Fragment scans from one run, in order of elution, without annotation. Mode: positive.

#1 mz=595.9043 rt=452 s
103.0438 48
117.0966 80
131.0751 76
142.9430 36
175.1337 60
193.0680 61
361.1870 53
389.2487 39
419.2243 34
562.3642 87
562.8732 60
563.3805 58
569.3703 100
569.8864 40
593.3600 43

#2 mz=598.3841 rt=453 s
103.0438 1
117.0958 4
157.1082 1
175.1378 2
303.1430 1
361.1860 2
371.2398 1
389.2639 1
462.2702 2
477.2691 1
535.3121 2
562.3734 2
562.8711 3
569.3845 3
569.8809 2
593.3557 1
596.3044 1
598.3820 100

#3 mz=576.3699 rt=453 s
103.0452 2
117.0945 2
131.0739 2
313.2029 1
317.1603 2
375.2046 2
540.3558 3
540.8572 3
541.3611 2
547.3652 3
573.3207 1
576.3690 100

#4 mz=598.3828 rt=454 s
87.0502 1
99.0869 1
103.0409 1
117.0961 3
157.1100 1
175.1407 1
303.1455 1
361.1859 2
419.2329 2
477.2653 2
535.3149 2
562.3742 1
563.3683 1
569.3794 3
569.8917 1
570.3907 1
596.3515 1
598.3826 100

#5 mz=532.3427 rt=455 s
131.0757 6
201.0995 3
496.3319 37
496.8365 18
497.3344 9
497.8310 4
519.3056 4
532.3423 100

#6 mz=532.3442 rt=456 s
131.0749 11
496.3315 42
496.8365 27
497.3332 14
532.3418 100

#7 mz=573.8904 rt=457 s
103.0446 88
175.1364 63
255.1588 60
547.8815 100

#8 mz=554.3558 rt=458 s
87.0508 3
117.0981 4
133.0922 2
184.0787 2
223.1097 2
228.0599 2
255.1596 3
389.2206 3
447.2657 3
505.2955 3
518.3474 2
525.3581 4
554.3572 100

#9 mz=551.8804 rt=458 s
117.0970 73
518.3457 62
525.3527 99
525.8572 100

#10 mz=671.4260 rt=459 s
117.0974 4
131.0763 19
175.1377 6
230.1248 4
635.4145 25
635.9202 10
636.4274 8
671.4285 100

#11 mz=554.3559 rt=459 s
175.1348 2
389.2143 2
447.2543 3
505.2990 2
525.3481 4
525.8538 2
526.3591 1
554.3573 100

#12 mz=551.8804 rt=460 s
117.0989 51
331.1862 36
389.2191 43
505.2848 37
525.3575 100
525.8550 66

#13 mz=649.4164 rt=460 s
103.0801 4
131.0739 14
189.1197 3
613.4065 18
613.9049 15
614.4092 8
647.4073 3
647.4474 5
649.4174 100

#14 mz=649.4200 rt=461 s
131.0755 7
461.2757 3
613.4105 13
613.9130 7
614.3962 3
647.4435 4
649.4164 100

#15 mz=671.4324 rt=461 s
117.0939 3
131.0741 7
175.1391 3
186.1307 3
233.1762 5
635.4252 5
635.9130 4
671.4296 100

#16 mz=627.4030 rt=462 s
131.0776 10
591.3958 11
591.8929 7
592.3931 3
625.4224 4
627.4036 100

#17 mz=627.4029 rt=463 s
81.0366 2
117.0963 2
131.0747 5
175.1368 2
200.0325 2
233.1808 2
347.1985 2
361.1859 2
371.2594 2
419.2290 3
591.3846 3
591.8932 2
592.3895 3
598.9204 2
624.3842 2
627.4023 100

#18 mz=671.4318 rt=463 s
115.0782 2
117.0948 3
131.0747 2
175.1358 3
186.1292 4
228.0221 2
233.1794 2
348.2899 5
371.2379 2
391.1946 1
449.2299 2
507.2799 2
623.3549 3
635.4139 3
642.4275 2
642.9348 2
671.4282 100

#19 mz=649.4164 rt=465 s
117.0966 5
165.0894 1
175.1373 4
233.1780 1
331.2113 1
347.1765 1
405.2140 1
463.2531 2
471.3684 1
521.3018 2
579.3302 1
613.4126 2
614.4088 1
620.4142 2
647.4028 1
647.4522 1
649.4160 100

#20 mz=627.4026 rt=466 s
99.0844 1
103.0450 2
117.0947 3
131.0740 1
175.1363 3
313.1984 2
361.1838 1
389.2523 1
419.2273 2
477.2635 2
535.3101 1
536.3140 1
591.8942 1
593.3549 1
594.3629 1
598.4014 3
598.9025 1
627.4034 100

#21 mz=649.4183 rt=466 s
99.0871 2
117.0952 4
157.1105 1
175.1373 2
177.1182 1
233.1774 2
313.1991 2
331.2093 2
347.1710 3
405.2137 1
463.2548 1
471.3852 4
521.2982 2
620.4125 2
620.9188 3
637.3877 2
647.4225 2
649.4169 100

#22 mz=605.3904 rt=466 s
103.0450 2
108.0899 1
117.0976 2
157.1276 2
165.0954 12
175.1391 4
233.1760 2
313.1955 1
389.2538 1
431.3940 2
433.2415 2
491.2743 1
569.3839 2
576.3844 1
602.0619 1
602.3856 1
603.4047 3
605.3899 100

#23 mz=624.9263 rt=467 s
99.0849 8
103.0444 14
117.0950 29
157.1097 12
175.1373 13
176.1396 6
233.1796 11
361.1878 8
419.2270 8
455.9951 6
477.2695 10
540.0126 11
593.3573 9
598.4001 12
598.9019 6
621.4120 14
622.0310 100
623.0334 15

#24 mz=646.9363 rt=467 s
117.0957 68
131.0796 54
165.0948 37
175.1364 100
186.1312 44
233.1770 57
471.3798 96
521.2905 39
580.3344 32
620.4194 61
620.9144 71
621.4174 52
637.3663 38
643.4432 69
643.9311 71
644.4398 44

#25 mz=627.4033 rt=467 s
87.0498 2
103.0446 2
117.0967 4
175.1362 3
255.1585 1
303.1451 1
361.1870 2
389.2551 3
419.2292 1
477.2740 2
505.3367 1
535.3086 2
563.3833 1
593.3568 2
598.4019 3
598.9113 1
599.4078 2
627.4028 100

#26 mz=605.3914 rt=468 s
87.0501 2
103.0458 1
117.0959 3
165.0961 8
175.1349 1
313.2028 1
375.2025 3
389.2425 1
431.3879 1
433.2442 1
491.2798 1
549.3257 2
576.3897 2
576.8884 2
577.3930 1
602.3917 1
603.3986 1
605.3908 100

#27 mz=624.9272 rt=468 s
103.0437 6
117.0952 10
175.1380 12
205.1206 4
313.2005 6
419.2253 8
475.9928 7
535.3105 6
540.0259 6
558.0200 4
598.3978 10
598.8996 5
599.4065 4
621.4116 11
621.9254 11
622.0316 100
622.4214 5
623.0291 18

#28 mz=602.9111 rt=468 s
99.0888 41
115.0800 40
117.0954 72
157.1295 36
161.0874 36
165.0939 57
175.1364 65
233.1765 48
313.2008 38
331.2134 41
375.1974 42
433.2439 85
491.2912 74
549.3240 67
576.3937 83
576.8876 100

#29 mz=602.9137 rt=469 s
117.0981 79
175.1369 100
214.0565 46
313.2015 49
317.1844 49
331.2098 81
376.2068 56
389.2552 84
433.2414 75
491.2902 61
549.3223 74
576.3843 59

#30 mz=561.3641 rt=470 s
131.0737 9
525.3575 42
525.8526 22
526.3603 10
558.3616 8
558.7007 9
559.0367 5
559.3767 9
561.3626 100

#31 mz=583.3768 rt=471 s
117.0951 2
131.0734 2
175.1342 3
313.2045 3
371.2437 2
389.2179 2
389.2595 2
447.2599 3
505.3411 2
554.3753 4
554.8729 4
555.8782 2
583.3768 100

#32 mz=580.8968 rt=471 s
117.0593 35
117.0951 54
157.1260 27
175.1369 41
233.1748 41
389.2526 28
447.2581 23
554.3725 100
554.8715 51

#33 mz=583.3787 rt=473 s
117.0589 2
157.1101 1
313.2002 1
447.2595 2
505.3033 2
554.3784 3
554.8698 3
555.3730 3
555.8762 2
583.3770 100

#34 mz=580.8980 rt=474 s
59.0573 33
117.0542 31
117.0951 94
175.1371 37
331.1790 35
389.2160 49
505.2925 40
554.3724 100
554.8770 42

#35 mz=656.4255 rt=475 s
117.0965 8
131.0751 5
175.1375 5
620.4124 7
620.9194 4
621.4200 4
656.4249 100

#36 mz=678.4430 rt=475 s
81.0384 2
103.0440 3
117.0939 3
175.1373 4
233.1825 2
642.4264 4
642.9233 4
678.4363 100

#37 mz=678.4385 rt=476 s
103.0459 2
108.0922 2
117.0966 5
175.1361 2
186.1310 2
233.1767 3
313.2060 2
347.1725 2
389.2530 3
405.2090 2
447.2922 2
463.2570 2
521.2868 2
676.4008 2
678.4356 100

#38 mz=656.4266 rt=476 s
87.0466 2
117.0969 6
131.0736 2
157.1253 3
175.1375 6
233.1730 2
361.1866 2
419.2330 2
447.2948 2
593.3538 2
596.7310 1
620.9214 3
627.4263 2
627.9313 2
656.4254 100

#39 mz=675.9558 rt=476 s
87.0511 36
99.0857 27
103.0439 43
103.0802 28
117.0970 61
157.1127 23
175.1373 100
186.1270 30
233.1792 59
255.1597 23
313.2029 35
347.1740 24
463.2614 20
505.3391 39
579.3405 34
642.9172 21
672.4507 23
672.9228 27

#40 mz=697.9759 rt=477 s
87.0492 21
99.0844 20
117.0948 82
157.1082 26
158.0824 35
175.1377 38
233.1775 22
235.1209 25
371.2435 29
449.2401 23
565.3159 23
623.3672 24
671.9296 32
681.3911 24
682.4076 35
694.4600 100
694.9564 25
695.4700 25

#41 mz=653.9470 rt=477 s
99.0852 24
115.0791 28
117.0972 64
131.0754 24
157.1263 35
175.1360 100
186.1273 26
205.1096 30
233.1762 44
313.2039 27
331.2093 29
419.2251 38
477.2674 40
593.3481 26
627.4177 54
627.9129 29
651.3867 27
652.3984 27

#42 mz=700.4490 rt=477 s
87.0510 2
99.0847 2
117.0965 5
131.0762 2
157.1069 2
157.1281 2
175.1373 9
186.1296 2
306.2824 2
389.2568 4
449.2395 3
505.3449 3
507.2790 2
565.3274 2
623.3618 2
671.4406 2
681.4091 3
700.4510 100

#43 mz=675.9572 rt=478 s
87.0526 37
103.0432 39
108.0900 34
117.0967 58
131.0713 35
133.0909 30
157.1056 43
157.1286 45
175.1372 100
233.1829 46
389.2447 45
405.2215 45
521.2906 35
579.3503 32
637.3809 62
649.4308 47
672.4468 57
672.9451 40

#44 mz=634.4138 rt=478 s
87.0496 2
99.0863 3
103.0448 2
108.0914 1
117.0956 3
157.1075 2
157.1267 2
175.1364 3
186.1244 1
233.1797 2
353.2303 2
375.2003 2
491.2801 2
605.4124 2
607.3628 1
631.4549 2
634.4108 100

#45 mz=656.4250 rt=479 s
99.0876 2
103.0450 2
117.0964 5
175.1369 3
186.1280 1
233.1777 3
313.2017 1
331.2098 2
361.1875 2
419.2275 2
445.2796 1
477.2720 2
535.3099 1
593.3522 2
627.4286 2
627.9274 1
651.3925 2
656.4244 100

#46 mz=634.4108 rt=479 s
99.0850 1
103.0433 2
115.0818 2
117.0942 4
137.1110 1
175.1353 4
331.2122 1
375.2093 1
487.3279 1
491.2841 1
492.2856 1
549.3264 2
599.3976 1
605.4086 1
605.9008 2
607.3663 1
631.4645 1
634.4117 100

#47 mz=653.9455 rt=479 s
115.0789 20
117.0966 100
147.0711 40
157.1059 21
157.1286 43
175.1355 32
233.1812 34
313.2097 28
331.2159 21
389.2573 27
419.2299 41
477.2636 35
535.3101 34
593.3549 42
627.4208 46
650.4384 71
651.4010 36
652.3943 24

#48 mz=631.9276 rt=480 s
99.0867 38
103.0433 60
117.0964 83
157.1090 54
175.1377 100
233.1790 42
375.2049 47
433.2453 42
491.2856 46
549.3240 42
598.4046 27
605.4133 51
605.9108 33
607.3673 47
628.4072 27

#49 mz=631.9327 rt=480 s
99.0872 46
103.0411 31
117.0951 100
157.1263 34
161.0859 37
175.1384 86
233.1758 38
317.1649 31
375.1995 37
389.2571 29
433.2401 69
434.2420 31
491.2821 52
549.3217 55
605.4068 52
605.9092 28
607.3746 29
628.4317 44

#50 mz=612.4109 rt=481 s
87.0486 79
131.0730 97
175.1387 100
331.2173 65
371.2377 71

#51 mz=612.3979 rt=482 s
115.0794 2
117.0959 2
131.0757 4
175.1380 3
234.1811 2
255.1612 2
279.2364 2
576.3792 4
583.3810 2
612.4001 100

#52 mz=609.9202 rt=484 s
108.0924 50
117.0957 48
157.1076 45
157.1308 47
175.1385 60
233.1770 38
389.2219 50
583.4039 100
583.8918 66

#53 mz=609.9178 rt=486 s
117.0562 48
175.1363 72
313.2003 59
325.2166 100
326.2005 47
389.2236 66
447.2556 56
505.2991 46
563.3401 61
583.3946 95
583.8945 53
606.4010 72
606.9130 90

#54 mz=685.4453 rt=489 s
99.0860 2
103.0432 3
108.0913 2
115.0811 2
117.0966 8
175.1366 6
186.1281 2
233.1776 3
361.1860 2
389.2560 3
419.2309 2
447.2960 3
477.2751 2
593.3549 2
651.3929 2
656.4424 2
656.9321 2
685.4462 100

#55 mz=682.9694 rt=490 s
81.0381 26
103.0435 43
117.0961 100
147.0691 26
157.1123 43
175.1382 46
186.1268 39
233.1789 45
313.2028 27
331.2065 28
361.1837 62
389.2510 23
419.2292 56
477.2683 29
593.3517 29
651.3791 26
656.4373 23
679.4681 27

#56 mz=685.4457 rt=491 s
87.0485 2
103.0438 2
117.0966 4
157.1064 2
175.1374 4
186.1290 3
233.1768 3
313.2028 2
331.2081 2
361.1916 2
389.2564 2
419.2270 2
447.2968 2
477.2658 2
535.3127 3
593.3555 2
651.3953 2
685.4443 100

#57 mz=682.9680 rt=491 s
103.0436 14
115.0800 16
117.0969 100
157.1271 22
175.1379 65
361.1908 23
371.2428 16
389.2536 20
419.2304 15
447.2957 19
477.2708 16
535.3156 21
593.3486 30
651.3907 33
652.4036 18
656.4413 20
679.4561 20
679.9610 17

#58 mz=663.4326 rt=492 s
103.0438 2
117.0955 5
175.1401 3
219.1277 1
233.1781 2
313.2011 1
371.2374 2
375.1985 3
389.2469 2
433.2450 2
447.2982 2
491.2798 2
505.3421 1
549.3254 2
550.3276 1
607.3593 1
635.4293 1
663.4312 100

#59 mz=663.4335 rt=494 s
117.0964 5
157.1069 2
157.1291 2
161.0836 2
175.1375 3
233.1776 4
313.2071 2
331.2108 2
371.2409 2
375.1977 4
389.2509 2
433.2400 2
491.2827 2
549.3316 2
607.3732 2
634.4309 3
661.4318 2
663.4321 100

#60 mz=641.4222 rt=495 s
117.0958 3
175.1384 4
233.1755 2
331.2089 2
371.2451 2
389.2140 3
447.2584 2
505.3065 2
581.3887 2
612.4150 4
613.4308 2
641.4189 100

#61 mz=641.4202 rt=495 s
115.0795 2
117.0613 4
117.0957 6
131.0769 2
157.1270 3
175.1348 3
313.2010 2
389.2200 3
447.2685 2
506.3518 2
582.2423 2
603.4033 2
612.4138 5
612.9190 3
621.3949 2
641.4189 100

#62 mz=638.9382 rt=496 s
115.0821 29
117.0955 78
175.1385 63
186.1320 29
291.2195 23
337.0303 25
389.2501 33
393.0900 29
447.2556 34
505.2938 30
525.1834 33
563.3477 29
581.2418 100
582.2561 32
612.4189 68
612.9201 70
635.7409 37
637.3035 54

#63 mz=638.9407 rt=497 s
108.0898 10
117.0962 25
175.1363 25
233.1786 12
337.0279 30
389.2160 11
393.0847 23
505.3087 10
525.1793 15
581.2463 100
582.2445 32
612.4158 28
612.9186 29
621.3843 11
635.4280 16
635.7354 13
635.9336 13
637.3055 23

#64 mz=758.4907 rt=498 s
99.0863 3
115.0809 2
117.0952 10
157.1252 5
175.1374 9
186.1277 4
233.1788 5
313.1977 3
389.2501 4
391.1962 3
447.2964 3
505.3369 2
507.2762 3
681.4065 5
719.4843 2
729.4880 3
739.4500 3
758.4918 100

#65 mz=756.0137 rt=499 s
99.0852 35
115.0811 42
117.0958 68
157.1256 32
175.1363 100
186.1296 42
233.1783 49
389.2488 26
447.3025 30
449.2379 34
505.3344 28
507.2771 37
565.3177 46
623.3673 47
729.4861 27
739.4427 30
752.5020 93
753.0095 38

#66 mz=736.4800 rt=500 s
87.0489 3
99.0849 5
103.0444 2
108.0918 2
117.0957 7
157.1055 2
157.1279 4
175.1391 8
233.1793 3
255.1601 2
313.1999 3
389.2535 5
409.2668 3
447.2952 3
463.2521 3
505.3358 3
695.4124 3
736.4793 100

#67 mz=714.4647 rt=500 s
99.0867 3
117.0957 9
157.1080 3
175.1388 4
186.1278 2
205.1107 1
233.1768 3
303.1422 2
313.2045 2
361.1885 3
389.2537 3
419.2253 4
447.2984 3
477.2733 2
593.3530 3
651.3909 2
709.4355 3
714.4662 100

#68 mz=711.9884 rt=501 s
99.0847 50
103.0445 32
115.0810 30
117.0965 100
157.1083 55
157.1273 35
175.1367 64
186.1294 35
233.1810 61
291.2210 31
361.1828 45
389.2525 36
477.2688 47
535.3038 52
593.3491 30
651.3948 34
708.4897 32
709.4203 30

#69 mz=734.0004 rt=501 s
103.0454 39
108.0909 31
115.0816 39
117.0953 100
137.1104 24
157.1068 24
175.1381 88
186.1315 25
313.2058 22
389.2561 36
447.2897 29
505.3345 40
563.3682 23
579.3427 22
637.3817 30
695.4159 37
707.4757 25
730.4959 53

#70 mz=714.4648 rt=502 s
87.0508 2
99.0852 2
103.0430 2
117.0951 7
157.1076 3
175.1378 4
233.1807 3
255.1603 2
313.1985 2
361.1874 2
389.2572 3
390.2713 2
419.2238 3
447.2900 3
505.3362 2
593.3508 2
709.4375 2
714.4658 100

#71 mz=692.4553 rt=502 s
87.0479 1
103.0448 2
108.0893 2
117.0958 7
157.1079 2
175.1372 5
186.1282 2
375.2034 3
389.2500 2
433.2350 2
447.2941 4
491.2802 2
549.3246 2
607.3708 3
663.4518 2
665.4097 3
689.4541 2
692.4523 100

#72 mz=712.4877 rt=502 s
87.0506 42
115.0806 44
117.0955 100
147.0683 46
157.1290 42
175.1368 72
186.1271 69
205.1140 40
233.1790 76
331.2109 38
361.1883 40
389.2522 46
419.2311 46
505.3394 50
506.3414 43
535.3045 51
651.3960 76
709.4333 71

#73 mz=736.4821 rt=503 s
117.0953 10
157.1104 3
157.1261 4
175.1366 9
186.1286 3
233.1764 6
244.1688 3
313.1996 5
389.2518 3
438.2912 3
447.2949 7
467.3127 3
505.3320 4
563.3792 3
621.4220 3
679.4588 3
695.4258 3
736.4802 100

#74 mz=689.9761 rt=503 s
87.0477 36
117.0950 100
157.1140 39
161.0849 37
175.1383 82
186.1264 35
233.1770 49
255.1602 32
313.2028 41
389.2521 48
433.2449 46
447.2947 27
491.2882 49
549.3245 33
607.3670 40
663.4463 47
686.4622 35
686.9661 27

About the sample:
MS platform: impact
Run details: method: LC-MS C18 positive ESI, maXis Impact; run type: pooled QC
Tags: Chagas, fecal, Trypanosoma cruzi
